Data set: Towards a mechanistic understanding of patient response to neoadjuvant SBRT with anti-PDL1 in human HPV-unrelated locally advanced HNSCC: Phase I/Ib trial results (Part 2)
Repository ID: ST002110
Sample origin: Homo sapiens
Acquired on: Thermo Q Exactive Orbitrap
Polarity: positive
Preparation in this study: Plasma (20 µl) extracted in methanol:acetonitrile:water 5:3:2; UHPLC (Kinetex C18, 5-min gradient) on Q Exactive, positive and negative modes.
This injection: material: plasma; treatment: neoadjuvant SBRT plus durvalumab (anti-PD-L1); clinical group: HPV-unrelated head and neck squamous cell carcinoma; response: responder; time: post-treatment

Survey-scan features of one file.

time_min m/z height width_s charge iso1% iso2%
3.73 87.092 3.1e3 6 - - -
3.73 132.987 3.1e3 3 - - -
3.73 163.907 2.8e3 4 - - -
3.73 119.058 2.8e3 3 - - -
3.73 137.107 2.7e3 4 - - -
3.73 164.143 2.6e3 4 - - -
3.73 178.159 2.4e3 2 - - -
3.73 200.949 2.3e3 3 - - -
3.73 179.064 2.0e3 10 - - -
3.74 132.003 9.8e4 4 - - -
3.74 69.045 8.9e4 4 1 4 -
3.74 230.248 6.3e4 2 - - -
3.74 96.922 4.9e4 4 - - -
3.74 150.128 3.6e4 4 1 14 -
3.74 203.933 2.7e4 4 - - -
3.74 148.993 2.6e4 4 - - -
3.74 162.907 2.5e4 4 - - -
3.74 122.096 2.4e4 4 1 10 -
3.74 136.112 1.3e4 3 - - -
3.74 98.919 1.2e4 3 - - -
3.74 184.170 9.2e3 2 - - -
3.74 199.990 9.2e3 4 - - -
3.74 165.113 8.0e3 4 - - -
3.74 108.081 6.7e3 3 - - -
3.74 137.948 4.7e3 4 - - -
3.74 276.878 4.3e3 3 - - -
3.74 164.998 3.6e3 6 - - -
3.74 772.524 3.6e3 4 - - -
3.74 130.095 2.8e3 12 - - -
3.74 129.102 2.8e3 4 - - -
3.74 867.544 2.4e3 8 - - -
3.74 210.978 2.4e3 3 - - -
3.74 112.112 2.0e3 11 - - -
3.75 828.551 9.6e4 3 1 53 28
3.75 304.300 7.2e4 2 1 16 -
3.75 173.201 1.9e4 2 - - -
3.75 194.154 1.7e4 3 - - -
3.75 94.065 1.5e4 2 - - -
3.75 194.118 1.3e4 4 - - -
3.75 217.105 1.1e4 4 - - -
3.75 226.216 8.0e3 2 - - -
3.75 794.567 7.9e3 3 - - -
3.75 123.941 7.7e3 3 - - -
3.75 240.232 7.6e3 3 - - -
3.75 128.143 5.7e3 2 - - -
3.75 112.896 5.5e3 3 - - -
3.75 122.924 4.7e3 3 - - -
3.75 116.082 4.5e3 4 - - -
3.75 142.123 4.0e3 2 - - -
3.75 135.066 3.6e3 2 - - -
3.75 78.031 2.9e3 3 - - -
3.75 70.065 2.9e3 3 - - -
3.76 145.170 1.2e5 2 - - -
3.76 780.551 1.2e5 3 1 38 -
3.76 100.112 7.2e4 2 - - -
3.76 518.321 6.8e4 2 1 28 -
3.76 832.583 6.5e4 3 1 51 26
3.76 140.068 5.9e4 2 - - -
3.76 804.551 5.3e4 3 1 51 -
3.76 332.331 4.2e4 2 - - -
3.76 284.331 2.6e4 2 - - -
3.76 726.560 1.8e4 2 - - -
3.76 125.082 1.3e4 2 - - -
3.76 542.321 1.2e4 2 - - -
3.76 768.588 8.8e3 2 - - -
3.76 547.356 7.1e3 5 - - -
3.76 732.554 6.0e3 4 - - -
3.78 315.929 8.9e4 7 - - -
3.79 343.924 2.2e5 3 - - -
3.79 94.545 3.9e5 2 - - -
3.79 297.146 3.8e5 3 - - -
3.79 204.020 3.8e5 2 - - -
3.79 182.022 3.7e5 7 - - -
3.79 354.932 3.6e5 4 - - -
3.79 137.998 3.5e5 4 - - -
3.79 113.518 3.4e5 1 - - -
3.79 208.039 3.2e5 3 - - -
3.79 145.981 3.0e5 6 - - -
3.79 104.008 3.0e5 3 - - -
3.79 221.994 2.9e5 4 - - -
3.79 784.583 2.8e5 3 - - -
3.79 188.978 2.8e5 14 - - -
3.79 167.986 2.7e5 4 - - -
3.79 95.003 2.7e5 3 - - -
3.79 118.028 2.5e5 7 - - -
3.79 142.991 2.5e5 6 - - -
3.79 311.162 2.3e5 2 - - -
3.79 336.909 2.3e5 2 - - -
3.79 116.517 2.2e5 4 - - -
3.79 701.558 2.1e5 3 - - -
3.79 180.044 2.1e5 4 - - -
3.79 94.547 2.1e5 3 - - -
3.79 401.264 2.1e5 4 2 80 -
3.79 184.073 1.9e5 4 - - -
3.79 423.251 1.9e5 2 - - -
3.79 184.017 1.8e5 5 - - -
3.79 341.923 1.8e5 5 - - -
3.79 73.532 1.8e5 4 - - -
3.79 482.323 1.8e5 3 - - -
3.79 330.876 1.8e5 4 - - -
